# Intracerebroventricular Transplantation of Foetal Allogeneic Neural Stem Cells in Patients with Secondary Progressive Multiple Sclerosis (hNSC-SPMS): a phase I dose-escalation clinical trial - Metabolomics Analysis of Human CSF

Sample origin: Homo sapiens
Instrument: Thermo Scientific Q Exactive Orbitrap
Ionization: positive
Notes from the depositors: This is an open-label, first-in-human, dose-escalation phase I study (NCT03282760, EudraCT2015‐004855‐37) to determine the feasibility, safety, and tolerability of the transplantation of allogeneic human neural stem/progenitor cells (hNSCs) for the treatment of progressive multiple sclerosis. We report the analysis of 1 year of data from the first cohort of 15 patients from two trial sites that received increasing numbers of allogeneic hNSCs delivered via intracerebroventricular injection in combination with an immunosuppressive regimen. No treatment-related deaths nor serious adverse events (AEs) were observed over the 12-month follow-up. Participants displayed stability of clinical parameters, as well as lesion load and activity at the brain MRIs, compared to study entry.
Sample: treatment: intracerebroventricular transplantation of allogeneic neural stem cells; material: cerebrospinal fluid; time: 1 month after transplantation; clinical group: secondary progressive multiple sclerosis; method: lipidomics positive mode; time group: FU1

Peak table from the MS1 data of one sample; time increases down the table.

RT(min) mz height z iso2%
0.71 221.1173 2.5e4 - -
0.73 153.1022 2.1e4 - -
0.75 289.0588 2.6e5 - -
0.75 271.0481 2.6e5 - -
0.75 229.0188 2.1e5 - -
0.75 333.1184 2.1e5 - -
0.75 266.0692 2.0e5 - -
0.75 249.0572 2.0e5 - -
0.75 284.1208 1.9e5 - -
0.75 331.1055 1.8e5 - -
0.75 397.0830 1.8e5 1 33
0.75 285.1173 1.8e5 - -
0.75 329.1262 1.6e5 - -
0.75 230.0005 1.6e5 - -
0.75 209.0113 1.5e5 - -
0.75 251.0366 1.5e5 - -
0.75 137.7189 1.4e5 - -
0.75 338.1083 1.3e5 - -
0.75 230.9806 1.3e5 - -
0.75 334.1158 1.3e5 - -
0.75 210.9906 1.2e5 - -
0.75 230.9981 1.2e5 - -
0.75 252.0347 1.2e5 - -
0.75 375.0302 1.1e5 - -
0.75 265.0893 1.0e5 - -
0.75 302.0571 9.9e4 - -
0.75 253.0160 9.5e4 - -
0.75 359.1186 9.3e4 - -
0.75 266.0867 9.0e4 - -
0.75 287.0968 8.5e4 - -
0.75 166.0515 8.4e4 - -
0.75 253.9964 7.8e4 - -
0.75 286.0994 7.8e4 - -
0.75 254.0140 6.6e4 - -
0.75 208.0315 6.4e4 - -
0.75 419.0649 6.1e4 - -
0.75 192.9793 5.6e4 - -
0.75 289.0759 5.4e4 - -
0.75 441.0470 5.4e4 - -
0.75 209.0288 5.3e4 - -
0.75 441.0593 5.3e4 - -
0.75 288.0784 5.2e4 - -
0.75 284.0293 4.8e4 - -
0.75 270.0677 4.7e4 - -
0.75 179.8767 4.7e4 - -
0.75 413.0603 3.9e4 - -
0.75 357.1390 3.6e4 - -
0.75 367.2452 3.0e4 - -
0.75 595.0095 2.7e4 - -
0.75 187.1440 2.7e4 - -
0.75 136.9404 2.7e4 - -
0.77 308.1164 4.5e4 - -
0.77 191.0003 4.5e4 - -
0.77 268.0890 4.5e4 - -
0.77 271.0651 4.4e4 - -
0.77 390.0167 2.5e4 - -
0.79 277.1065 3.7e4 - -
0.79 569.1922 3.3e4 - -
0.79 705.2113 3.1e4 - -
0.79 494.1727 2.8e4 - -
0.79 347.0044 2.7e4 - -
0.79 483.1540 2.5e4 - -
0.79 158.9724 2.5e4 - -
0.79 284.2948 2.4e4 - -
0.79 206.9889 2.4e4 - -
0.79 186.0857 2.1e4 - -
0.81 295.1174 2.5e5 - -
0.81 446.2532 2.2e5 1 -
0.81 519.1966 2.2e5 - -
0.81 846.4406 2.2e5 1 -
0.81 488.3000 1.5e5 - -
0.81 516.3320 1.1e5 - -
0.81 167.0484 1.1e5 - -
0.81 490.2799 1.1e5 - -
0.81 529.2909 9.6e4 1 -
0.81 504.2956 8.9e4 - -
0.81 455.2532 7.8e4 - -
0.81 471.0183 4.9e4 1 -
0.81 222.0550 4.7e4 - -
0.81 133.0648 4.4e4 - -
0.81 518.3111 2.9e4 - -
0.81 500.2997 2.7e4 - -
0.81 279.1223 2.3e4 - -
0.81 146.1175 2.3e4 - -
0.81 191.0917 2.3e4 - -
0.81 185.1284 2.2e4 - -
0.81 220.9711 2.1e4 - -
0.81 148.1331 1.8e4 - -
0.81 139.1229 1.8e4 - -
0.81 155.1178 1.8e4 - -
0.83 227.1058 6.1e4 - -
0.83 206.0773 5.8e4 - -
0.83 431.0038 4.8e4 1 -
0.83 281.9517 3.9e4 - -
0.83 513.0062 3.5e4 - -
0.83 503.1067 2.0e4 - -
0.83 182.0662 1.9e4 - -
0.85 183.0614 1.1e5 - -
0.85 568.1911 5.4e4 - -
0.85 267.1223 3.4e4 - -
0.85 158.1175 2.5e4 - -
0.85 211.1440 2.1e4 - -
0.85 304.0081 2.0e4 - -
0.85 289.9804 1.9e4 - -
0.85 304.9620 1.6e4 - -
0.88 241.0858 1.2e5 - -
0.88 349.0005 6.1e4 - -
0.88 199.0389 3.6e4 - -
0.88 611.1665 2.7e4 - -
0.88 154.0974 2.7e4 - -
0.88 593.1574 2.5e4 - -
0.88 446.9809 2.2e4 - -
0.88 185.0591 1.8e4 - -
0.88 280.9540 1.8e4 - -
0.88 171.1128 1.8e4 - -
0.90 486.9954 5.0e4 - -
0.92 142.0349 1.9e5 - -
0.92 160.0454 5.1e4 - -
0.92 139.9879 1.4e4 - -
0.94 158.0124 1.0e5 - -
0.94 353.0695 5.0e4 - -
0.94 144.0324 3.5e4 - -
0.94 443.2535 2.3e4 - -
0.94 262.1496 2.0e4 - -
0.94 173.0784 1.9e4 - -
0.94 197.1285 1.6e4 - -
0.96 486.0948 6.6e4 - -
0.96 179.0764 6.3e4 - -
0.96 195.0540 1.7e4 - -
0.96 188.1757 1.6e4 - -
0.98 244.1030 5.2e4 - -
0.98 228.2686 4.7e4 - -
0.98 427.0887 3.3e4 - -
0.98 203.0932 2.5e4 - -
0.98 364.0163 1.8e4 - -
1.01 397.1412 3.3e4 - -
1.03 389.0153 7.8e4 - -
1.03 457.1986 2.8e4 - -
1.03 521.1833 1.8e4 - -
1.03 154.1200 1.4e4 - -
1.05 413.0729 2.4e5 1 -
1.05 429.0470 1.0e5 - -
1.05 221.0870 3.5e4 - -
1.05 201.0628 3.0e4 - -
1.05 439.1874 2.6e4 - -
1.05 381.1668 2.2e4 - -
1.05 424.2172 2.0e4 - -
1.05 265.1681 1.8e4 - -
1.05 218.1067 1.7e4 - -
1.05 242.1235 1.5e4 - -
1.05 304.0786 1.4e4 - -
1.07 489.2245 3.1e4 - -
1.07 158.0488 2.8e4 - -
1.07 487.2800 2.7e4 - -
1.07 431.0447 2.5e4 - -
1.07 391.0123 2.5e4 - -
1.07 363.1562 2.2e4 - -
1.07 360.0567 2.0e4 - -
1.07 442.2282 1.9e4 - -
1.07 300.0239 1.9e4 - -
1.07 432.0685 1.8e4 - -
1.07 743.2390 1.6e4 - -
1.07 172.0968 1.6e4 - -
1.09 487.0919 1.9e5 1 22
1.09 503.0655 1.2e5 1 31
1.09 447.0990 1.2e5 1 24
1.09 297.2035 8.7e4 - -
1.09 465.1099 5.1e4 - -
1.09 367.0701 5.0e4 1 27
1.09 202.0559 3.4e4 - -
1.09 375.0307 3.0e4 - -
1.09 203.0876 2.2e4 - -
1.11 309.2058 2.0e5 - -
1.11 385.1194 5.3e4 - -
1.11 331.1880 4.1e4 - -
1.11 202.1287 3.3e4 - -
1.11 407.1012 3.1e4 - -
1.11 437.2724 2.5e4 - -
1.11 264.1716 2.2e4 - -
1.11 243.1189 2.0e4 - -
1.11 146.1539 1.5e4 - -
1.14 404.9930 6.2e4 - -
1.14 301.1406 4.0e4 - -
1.14 379.1305 3.0e4 - -
1.14 671.2174 2.5e4 - -
1.14 350.0017 2.3e4 - -
1.14 328.0905 2.2e4 - -
1.14 471.2139 2.0e4 - -
1.14 305.1092 1.9e4 - -
1.14 204.1166 1.8e4 - -
1.14 467.2615 1.8e4 - -
1.14 361.1019 1.7e4 - -
1.14 346.1260 1.7e4 - -
1.14 338.9674 1.5e4 - -
1.18 128.1071 3.2e4 - -
1.18 449.0780 3.0e4 - -
1.20 317.0894 2.6e5 - -
1.20 192.9795 2.6e5 - -
1.20 194.0298 2.6e5 - -
1.20 208.0312 2.6e5 - -
